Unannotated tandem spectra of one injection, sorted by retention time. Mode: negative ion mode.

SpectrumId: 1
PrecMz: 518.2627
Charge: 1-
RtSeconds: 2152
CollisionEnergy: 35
mz: [337.228, 308.173, 180.091, 291.125, 474.373, 294.265, 209.219, 405.211, 293.279, 361.228, 309.325, 264.187, 247.127]
intensity: [100.0, 20.1, 19.0, 11.8, 9.8, 8.4, 7.5, 7.1, 7.0, 4.6, 3.8, 3.3, 2.3]

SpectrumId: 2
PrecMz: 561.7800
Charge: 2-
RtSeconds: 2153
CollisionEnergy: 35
mz: [552.989, 719.489, 368.238, 720.521, 386.369, 544.105, 369.336]
intensity: [100.0, 20.3, 11.9, 8.4, 7.6, 6.9, 2.6]

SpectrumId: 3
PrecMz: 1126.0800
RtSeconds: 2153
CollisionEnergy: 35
mz: [1107.544, 1089.557, 720.524]
intensity: [100.0, 13.4, 3.4]

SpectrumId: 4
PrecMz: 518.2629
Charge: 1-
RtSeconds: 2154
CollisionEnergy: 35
mz: [337.317, 308.209, 180.002, 291.241, 474.325, 209.101, 405.235, 294.278, 309.281, 293.262, 264.120, 361.353]
intensity: [100.0, 19.5, 14.1, 11.7, 9.2, 6.8, 6.1, 6.0, 5.1, 5.0, 4.6, 3.4]

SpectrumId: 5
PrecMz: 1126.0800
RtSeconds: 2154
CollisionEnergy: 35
mz: [1107.513, 1089.541, 720.451, 719.495]
intensity: [100.0, 13.0, 3.9, 2.1]

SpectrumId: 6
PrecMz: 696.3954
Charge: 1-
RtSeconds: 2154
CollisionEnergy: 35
mz: [652.463, 608.436]
intensity: [100.0, 18.7]

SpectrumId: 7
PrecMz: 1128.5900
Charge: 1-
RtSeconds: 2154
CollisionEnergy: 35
mz: [1109.585, 1110.562, 1091.492, 1092.605, 722.421]
intensity: [100.0, 29.0, 11.3, 2.6, 2.2]

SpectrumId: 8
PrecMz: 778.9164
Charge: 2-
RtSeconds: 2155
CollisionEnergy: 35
mz: [760.475, 761.387, 743.584, 734.346, 598.494, 443.285, 742.572, 355.147, 738.930, 736.473, 735.523, 486.673, 762.554, 363.335, 536.666, 560.641, 357.470, 671.633]
intensity: [100.0, 61.5, 45.7, 42.2, 39.2, 35.4, 31.0, 21.8, 21.5, 18.1, 16.9, 15.8, 15.4, 15.0, 13.8, 9.9, 8.6, 8.4]

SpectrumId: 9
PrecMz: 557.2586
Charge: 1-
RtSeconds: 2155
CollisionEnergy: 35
mz: [513.369, 539.398, 483.350]
intensity: [100.0, 3.4, 2.6]

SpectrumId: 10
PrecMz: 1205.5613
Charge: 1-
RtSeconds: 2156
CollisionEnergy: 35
mz: [1107.518, 667.373, 1090.518, 684.496, 1074.522, 1089.492, 1188.437, 1187.396, 649.471, 976.457, 526.361, 1063.690, 1163.611, 1065.561, 782.426, 1047.663]
intensity: [100.0, 34.3, 15.0, 11.2, 7.7, 7.0, 5.5, 5.2, 4.3, 3.8, 2.9, 2.9, 2.7, 2.4, 2.2, 2.2]

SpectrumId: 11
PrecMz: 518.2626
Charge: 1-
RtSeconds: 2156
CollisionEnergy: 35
mz: [337.249, 308.173, 180.093, 338.229, 291.162, 294.249, 474.358, 502.445, 309.314, 293.331, 209.127, 405.224, 292.168, 226.122, 372.273, 264.180, 475.333, 361.258]
intensity: [100.0, 20.6, 18.9, 15.6, 15.4, 10.1, 9.7, 9.1, 8.8, 8.6, 7.0, 5.6, 5.5, 4.8, 4.8, 4.1, 2.7, 2.7]

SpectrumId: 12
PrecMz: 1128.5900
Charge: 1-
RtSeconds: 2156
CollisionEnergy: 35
mz: [1109.563, 1110.541, 1091.539, 1092.554, 721.497, 722.375]
intensity: [100.0, 41.4, 10.0, 5.5, 3.2, 3.0]

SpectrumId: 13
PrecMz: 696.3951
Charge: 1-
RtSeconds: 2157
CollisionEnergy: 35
mz: [652.385, 608.411]
intensity: [100.0, 17.8]

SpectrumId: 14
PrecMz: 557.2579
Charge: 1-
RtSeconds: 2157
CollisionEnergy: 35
mz: [513.289, 483.394, 539.436, 527.340]
intensity: [100.0, 3.7, 3.3, 2.0]

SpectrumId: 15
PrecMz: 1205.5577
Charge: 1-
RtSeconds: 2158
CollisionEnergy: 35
mz: [1107.772, 667.327, 1107.161, 1090.633, 684.378, 1074.523, 1089.831, 976.516, 1188.636, 1187.416, 1063.687, 649.326, 1065.572, 526.476, 782.478, 1163.445]
intensity: [100.0, 49.7, 42.7, 17.6, 16.9, 14.1, 13.6, 10.5, 9.0, 6.4, 5.7, 4.6, 3.2, 3.2, 2.9, 2.1]

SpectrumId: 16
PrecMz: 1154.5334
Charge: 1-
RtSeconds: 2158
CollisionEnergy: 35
mz: [1025.454, 830.485, 1136.498, 944.452, 1124.592, 701.447, 1007.500, 1106.452, 977.475, 920.599, 1137.433, 938.556, 945.603, 812.434, 1008.601, 995.629, 927.483, 989.411]
intensity: [100.0, 71.4, 69.8, 37.2, 26.0, 19.7, 19.1, 18.1, 17.8, 17.2, 9.8, 8.6, 8.3, 8.1, 7.4, 6.7, 6.5, 6.4]

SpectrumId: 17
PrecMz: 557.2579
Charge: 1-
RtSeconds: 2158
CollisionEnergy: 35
mz: [513.325, 514.403, 539.304, 483.381, 527.237]
intensity: [100.0, 32.8, 4.3, 3.1, 2.3]

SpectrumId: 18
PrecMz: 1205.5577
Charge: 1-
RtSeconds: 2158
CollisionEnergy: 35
mz: [1107.547, 667.362, 1108.528, 1090.491, 684.405, 1188.525, 1074.427, 1089.449, 976.433, 668.448, 1091.676, 649.390, 1065.543, 1075.399, 526.307, 685.450, 1187.461, 1063.616]
intensity: [100.0, 38.7, 31.2, 19.9, 12.4, 8.8, 8.1, 6.3, 5.1, 4.9, 4.4, 4.3, 3.6, 3.2, 3.1, 3.1, 3.1, 2.8]

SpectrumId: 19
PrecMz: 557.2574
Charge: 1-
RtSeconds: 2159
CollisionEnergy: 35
mz: [513.312, 539.362, 483.392]
intensity: [100.0, 3.3, 3.1]

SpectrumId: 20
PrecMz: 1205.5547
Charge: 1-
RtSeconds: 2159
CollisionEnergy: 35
mz: [1107.612, 667.376, 1090.607, 684.497, 1106.903, 1089.691, 1074.517, 1188.430, 976.572, 649.473, 1187.505, 1063.706, 1065.651, 1186.406, 782.427, 526.467]
intensity: [100.0, 38.5, 17.2, 15.9, 10.8, 10.6, 9.1, 5.5, 4.1, 4.1, 3.9, 3.1, 2.8, 2.6, 2.4, 2.2]

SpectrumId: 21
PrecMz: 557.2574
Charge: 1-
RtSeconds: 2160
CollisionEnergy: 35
mz: [513.304, 514.300, 539.279, 483.333]
intensity: [100.0, 27.1, 3.3, 2.6]

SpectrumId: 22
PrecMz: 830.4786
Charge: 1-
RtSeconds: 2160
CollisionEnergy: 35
mz: [646.439, 425.292, 813.602, 241.119, 421.428, 532.409, 407.371, 812.496, 588.333, 629.349, 811.407, 769.570, 549.511]
intensity: [100.0, 38.2, 12.9, 9.8, 7.4, 7.2, 6.0, 5.7, 2.8, 2.8, 2.4, 2.3, 2.1]

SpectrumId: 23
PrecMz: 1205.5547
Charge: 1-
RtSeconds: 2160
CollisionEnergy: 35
mz: [1107.542, 667.387, 1108.670, 1090.507, 684.421, 1074.432, 1188.581, 668.495, 1089.586, 1187.701, 1091.589, 976.516, 1163.577, 649.532, 1063.688, 782.497, 526.384, 685.427]
intensity: [100.0, 36.7, 28.4, 16.3, 13.8, 8.4, 7.7, 6.5, 6.5, 5.2, 4.9, 4.3, 3.7, 3.5, 3.5, 3.5, 2.6, 2.5]

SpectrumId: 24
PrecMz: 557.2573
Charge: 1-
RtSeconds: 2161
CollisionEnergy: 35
mz: [513.313, 514.294, 539.292, 483.385, 527.305]
intensity: [100.0, 25.1, 3.2, 2.4, 2.1]

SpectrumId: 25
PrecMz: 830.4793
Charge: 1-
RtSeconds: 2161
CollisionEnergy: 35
mz: [646.436, 425.343, 813.486, 532.371, 241.188, 812.562, 421.267, 407.277, 588.343, 629.609, 404.292, 811.418, 364.340, 549.446, 589.427, 769.647]
intensity: [100.0, 38.0, 14.0, 9.7, 7.3, 7.2, 7.0, 5.6, 3.1, 3.0, 2.9, 2.8, 2.1, 2.0, 2.0, 2.0]

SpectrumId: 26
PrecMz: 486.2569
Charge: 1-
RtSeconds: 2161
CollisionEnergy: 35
mz: [340.324, 468.304, 469.276, 355.172, 227.198, 450.302, 451.348, 209.128, 241.194, 358.367, 166.112, 311.309]
intensity: [100.0, 87.8, 16.9, 15.2, 6.0, 5.2, 5.0, 4.4, 4.2, 3.1, 2.2, 2.1]

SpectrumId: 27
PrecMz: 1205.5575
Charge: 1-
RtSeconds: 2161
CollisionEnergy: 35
mz: [1107.595, 667.370, 1108.653, 1090.548, 684.418, 1074.460, 668.466, 1188.479, 1187.551, 1091.346, 976.553, 1089.529, 1075.476, 649.359, 1063.604, 1163.524, 782.540]
intensity: [100.0, 35.0, 32.7, 16.4, 11.7, 8.3, 8.0, 7.8, 4.9, 4.7, 4.7, 4.6, 4.0, 3.2, 2.6, 2.4, 2.2]

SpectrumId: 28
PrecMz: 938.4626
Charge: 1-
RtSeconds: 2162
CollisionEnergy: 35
mz: [920.442, 614.354, 596.343, 608.430, 823.519, 921.393, 647.379, 890.427, 902.488, 499.317, 659.473, 806.546, 908.544, 728.523, 805.740, 533.283, 284.291, 566.476]
intensity: [100.0, 38.2, 22.8, 14.5, 13.5, 12.1, 9.8, 9.0, 8.5, 7.6, 6.8, 6.4, 4.3, 3.8, 3.6, 3.5, 2.7, 2.4]

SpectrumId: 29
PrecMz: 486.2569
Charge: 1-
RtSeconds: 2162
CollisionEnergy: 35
mz: [340.353, 468.286, 469.378, 355.194, 450.318, 209.068, 451.323, 241.222, 227.207, 166.091, 311.259, 358.261, 424.443, 337.227, 258.174]
intensity: [100.0, 90.1, 19.5, 13.0, 5.5, 5.4, 4.3, 4.2, 4.1, 3.7, 2.8, 2.5, 2.4, 2.2, 2.1]

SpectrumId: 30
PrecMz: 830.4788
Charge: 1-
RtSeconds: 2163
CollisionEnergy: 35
mz: [646.460, 425.319, 813.565, 421.329, 241.149, 532.436, 812.464, 407.331, 811.328, 750.371, 769.619, 759.526, 602.458, 549.489, 655.536, 647.427]
intensity: [100.0, 39.5, 10.4, 8.4, 6.9, 6.9, 6.7, 5.8, 4.7, 2.8, 2.6, 2.5, 2.5, 2.3, 2.2, 2.0]

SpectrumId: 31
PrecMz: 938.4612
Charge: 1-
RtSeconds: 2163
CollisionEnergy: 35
mz: [920.418, 614.422, 596.331, 823.563, 608.445, 921.432, 902.434, 647.396, 890.548, 659.404, 806.486, 728.398, 499.356, 805.567, 323.247, 908.543, 695.446, 711.441]
intensity: [100.0, 27.3, 23.2, 12.7, 12.6, 10.3, 9.9, 9.3, 8.8, 6.9, 6.6, 6.0, 5.7, 4.1, 3.1, 2.8, 2.7, 2.2]

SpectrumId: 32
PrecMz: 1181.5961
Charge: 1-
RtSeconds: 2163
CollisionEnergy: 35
mz: [1163.639, 1145.494, 1162.875, 719.556, 443.344, 737.474, 541.269]
intensity: [100.0, 17.5, 15.9, 12.1, 3.9, 2.5, 2.1]

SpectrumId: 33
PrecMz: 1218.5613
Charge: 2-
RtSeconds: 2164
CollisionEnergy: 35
mz: [1073.268, 1472.734, 1064.435, 673.313, 1086.386, 1473.834, 1200.768, 859.620, 1855.784, 1580.533, 1052.229, 1196.523, 565.438]
intensity: [100.0, 12.4, 7.4, 5.4, 5.2, 4.4, 3.7, 3.3, 2.5, 2.4, 2.4, 2.3, 2.1]

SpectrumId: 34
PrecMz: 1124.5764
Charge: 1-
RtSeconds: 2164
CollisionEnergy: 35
mz: [1106.520, 1088.542, 719.508, 865.560]
intensity: [100.0, 12.3, 4.9, 2.3]

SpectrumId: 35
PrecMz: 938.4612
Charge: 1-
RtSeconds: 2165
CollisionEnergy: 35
mz: [920.437, 614.368, 596.353, 608.508, 823.548, 902.485, 921.489, 647.348, 890.600, 659.344, 499.326, 806.487, 728.345, 323.243, 805.611, 711.308, 533.307, 908.480]
intensity: [100.0, 34.0, 21.5, 11.3, 10.6, 9.0, 8.6, 8.0, 7.8, 5.7, 5.0, 5.0, 4.8, 3.2, 3.1, 2.7, 2.6, 2.6]

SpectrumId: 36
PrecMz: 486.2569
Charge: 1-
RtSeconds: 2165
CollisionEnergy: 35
mz: [340.260, 468.299, 469.291, 355.209, 227.190, 450.256, 241.205, 209.176, 451.418, 311.253, 358.338, 166.140, 337.345, 258.234, 240.190]
intensity: [100.0, 87.6, 20.4, 14.9, 6.4, 5.9, 4.7, 3.9, 3.8, 3.0, 2.5, 2.5, 2.5, 2.0, 2.0]

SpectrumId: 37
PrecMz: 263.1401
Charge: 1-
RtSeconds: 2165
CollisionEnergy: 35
mz: [146.913, 114.975, 164.059, 219.114, 102.961]
intensity: [100.0, 93.4, 75.5, 50.4, 6.1]

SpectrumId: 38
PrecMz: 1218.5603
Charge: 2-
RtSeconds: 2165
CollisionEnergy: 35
mz: [1073.314, 1472.713, 1064.474, 1086.236, 1473.782, 1200.855, 673.317, 1919.467, 859.627, 1855.849, 1196.804, 946.489, 1188.369, 1052.349]
intensity: [100.0, 10.0, 8.3, 7.1, 5.7, 4.4, 4.1, 3.6, 3.4, 3.0, 2.7, 2.5, 2.5, 2.3]

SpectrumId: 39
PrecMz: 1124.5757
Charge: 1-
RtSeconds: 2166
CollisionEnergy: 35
mz: [1106.512, 1088.538, 719.406]
intensity: [100.0, 14.2, 5.3]

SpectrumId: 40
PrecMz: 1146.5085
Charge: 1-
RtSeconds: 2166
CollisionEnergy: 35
mz: [1048.539, 1018.575, 718.383, 1030.551, 476.358, 520.391, 1128.379, 1000.356, 700.408, 1031.644, 1004.525, 674.456, 656.503, 735.455]
intensity: [100.0, 22.3, 20.6, 6.3, 4.9, 4.9, 4.8, 4.4, 3.8, 3.8, 3.6, 3.5, 2.4, 2.2]

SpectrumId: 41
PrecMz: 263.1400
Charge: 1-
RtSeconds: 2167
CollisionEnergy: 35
mz: [146.953, 114.962, 164.021, 219.144, 103.063]
intensity: [100.0, 92.1, 78.3, 49.9, 6.6]

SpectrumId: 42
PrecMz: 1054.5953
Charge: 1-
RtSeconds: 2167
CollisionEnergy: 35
mz: [1010.604, 1036.574, 1035.542]
intensity: [100.0, 4.8, 2.5]

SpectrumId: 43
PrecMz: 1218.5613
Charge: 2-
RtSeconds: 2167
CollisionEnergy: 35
mz: [1073.305, 1472.671, 1086.324, 1064.773, 1473.763, 673.277, 1064.156, 1196.825, 1855.814, 1052.208, 1200.950, 946.375, 565.469, 1856.840]
intensity: [100.0, 12.8, 7.7, 7.3, 5.5, 5.4, 3.4, 3.4, 3.3, 2.8, 2.5, 2.3, 2.1, 2.0]

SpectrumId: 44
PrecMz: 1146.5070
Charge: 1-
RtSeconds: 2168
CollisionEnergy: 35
mz: [1048.572, 1018.507, 718.362, 1030.490, 520.278, 476.398, 1128.446, 1000.358, 1004.615, 700.335, 674.450, 1031.523, 656.443]
intensity: [100.0, 22.6, 21.2, 6.2, 5.1, 4.8, 4.5, 4.4, 3.9, 3.5, 3.3, 3.1, 2.9]

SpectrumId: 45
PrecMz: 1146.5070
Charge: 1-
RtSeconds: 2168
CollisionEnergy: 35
mz: [1048.523, 1049.516, 1018.556, 718.392, 1019.618, 1031.563, 719.370, 1030.595, 476.289, 1128.488, 520.386, 1004.562, 700.344, 656.236, 674.435, 1001.339]
intensity: [100.0, 47.7, 22.4, 21.7, 9.3, 6.8, 6.0, 5.2, 4.9, 4.0, 3.9, 3.5, 2.8, 2.8, 2.4, 2.2]

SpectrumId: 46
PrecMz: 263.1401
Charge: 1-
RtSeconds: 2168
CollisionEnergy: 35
mz: [147.005, 115.007, 163.993, 219.104, 102.993, 245.017]
intensity: [100.0, 95.0, 74.5, 54.1, 6.5, 2.1]

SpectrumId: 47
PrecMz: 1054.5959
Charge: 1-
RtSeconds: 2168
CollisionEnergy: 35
mz: [1010.582, 1036.596, 1035.558]
intensity: [100.0, 3.9, 2.6]

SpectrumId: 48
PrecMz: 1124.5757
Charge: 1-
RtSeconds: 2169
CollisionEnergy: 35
mz: [1106.489, 1088.629, 719.420]
intensity: [100.0, 14.3, 5.4]

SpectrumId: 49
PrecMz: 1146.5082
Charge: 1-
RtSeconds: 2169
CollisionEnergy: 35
mz: [1048.593, 1018.601, 718.341, 1030.479, 520.325, 1004.607, 476.304, 1031.503, 1128.443, 674.376, 1000.368, 656.408, 700.382]
intensity: [100.0, 23.6, 18.3, 5.8, 4.7, 4.6, 4.5, 3.8, 3.6, 3.5, 3.5, 3.2, 2.7]

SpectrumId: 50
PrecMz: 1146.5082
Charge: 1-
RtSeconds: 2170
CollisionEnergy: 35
mz: [1048.543, 1049.556, 718.399, 1018.536, 1019.651, 1030.595, 719.483, 1031.597, 520.325, 476.321, 1004.549, 674.465, 1128.495, 656.348, 1001.465, 700.370, 1129.504]
intensity: [100.0, 45.4, 22.8, 21.2, 10.0, 7.7, 7.0, 6.6, 5.5, 5.0, 3.5, 3.4, 3.2, 2.9, 2.3, 2.1, 2.1]

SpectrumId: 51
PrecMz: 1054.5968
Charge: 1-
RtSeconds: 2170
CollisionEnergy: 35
mz: [1010.575, 1036.504, 1035.467]
intensity: [100.0, 4.3, 3.1]

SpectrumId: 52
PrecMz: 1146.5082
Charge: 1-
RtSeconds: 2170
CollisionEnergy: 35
mz: [1049.515, 1050.534, 1019.474, 719.394, 718.368, 1020.653, 1031.555, 1032.572, 1129.500, 720.493, 1005.625, 476.297, 520.272, 521.262, 675.454]
intensity: [100.0, 29.7, 21.9, 13.7, 7.5, 5.8, 5.6, 5.1, 3.7, 3.4, 3.0, 2.7, 2.3, 2.2, 2.0]

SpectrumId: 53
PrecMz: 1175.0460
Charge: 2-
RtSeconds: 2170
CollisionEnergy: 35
mz: [1029.739, 1385.724, 1021.370, 1042.772, 1386.722, 673.311, 1153.369, 1157.264, 1008.856, 1769.755, 1768.865, 859.494, 946.215, 565.454, 1158.067, 1493.691]
intensity: [100.0, 9.8, 8.5, 7.9, 5.5, 5.4, 4.7, 3.8, 3.1, 2.9, 2.7, 2.5, 2.4, 2.3, 2.3, 2.0]

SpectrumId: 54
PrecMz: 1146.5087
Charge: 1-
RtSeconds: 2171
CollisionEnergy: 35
mz: [1048.539, 1049.549, 718.370, 1018.538, 1019.621, 719.487, 1031.529, 1030.482, 476.282, 520.334, 700.327, 1004.583, 1128.600, 1005.648, 674.399, 735.447, 656.408, 1001.499]
intensity: [100.0, 40.0, 22.0, 19.5, 9.5, 6.2, 5.2, 5.1, 4.4, 4.3, 3.3, 3.2, 2.7, 2.5, 2.5, 2.2, 2.2, 2.1]

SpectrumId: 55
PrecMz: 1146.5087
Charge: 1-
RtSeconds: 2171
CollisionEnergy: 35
mz: [1049.492, 1050.649, 1019.558, 719.400, 718.395, 1031.473, 1020.634, 1005.524, 1032.506, 720.395, 521.386, 1129.412, 520.259, 477.378, 476.351]
intensity: [100.0, 27.3, 19.3, 15.1, 7.1, 6.2, 6.2, 5.0, 4.8, 3.7, 2.9, 2.9, 2.6, 2.5, 2.3]

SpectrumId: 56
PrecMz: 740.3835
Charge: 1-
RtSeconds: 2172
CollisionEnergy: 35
mz: [544.424, 611.459, 722.410, 593.453, 415.372, 469.303, 340.244, 397.305, 526.360, 398.335, 549.451, 380.362]
intensity: [100.0, 66.7, 63.7, 25.1, 19.0, 11.8, 11.5, 9.9, 9.7, 4.2, 3.4, 2.0]

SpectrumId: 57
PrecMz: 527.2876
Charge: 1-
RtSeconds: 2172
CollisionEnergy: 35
mz: [263.207, 483.313, 482.341, 314.296, 509.328, 508.287, 397.378, 224.201, 242.201, 511.865]
intensity: [100.0, 21.9, 9.2, 4.8, 3.5, 2.8, 2.7, 2.4, 2.0, 2.0]

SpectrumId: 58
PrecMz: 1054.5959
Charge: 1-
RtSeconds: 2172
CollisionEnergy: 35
mz: [1010.619, 1011.615, 1036.565, 1037.566]
intensity: [100.0, 61.2, 4.8, 2.0]

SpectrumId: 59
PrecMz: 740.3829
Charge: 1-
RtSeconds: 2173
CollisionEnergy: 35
mz: [544.432, 611.431, 722.384, 593.460, 415.315, 526.427, 469.368, 340.292, 397.315, 549.531, 398.345, 358.169]
intensity: [100.0, 74.0, 66.6, 29.9, 22.7, 11.3, 11.2, 10.6, 10.1, 3.4, 3.4, 2.0]

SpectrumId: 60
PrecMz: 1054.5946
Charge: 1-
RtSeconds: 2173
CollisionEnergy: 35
mz: [1010.637, 1011.698, 1036.600, 1037.701]
intensity: [100.0, 65.7, 4.3, 2.4]

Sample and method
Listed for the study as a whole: food metagenome, blank sample
Instrument: LTQ-FT (Thermo Fisher Scientific)
This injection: food: Cheeses (processed); organism: food metagenome
Study: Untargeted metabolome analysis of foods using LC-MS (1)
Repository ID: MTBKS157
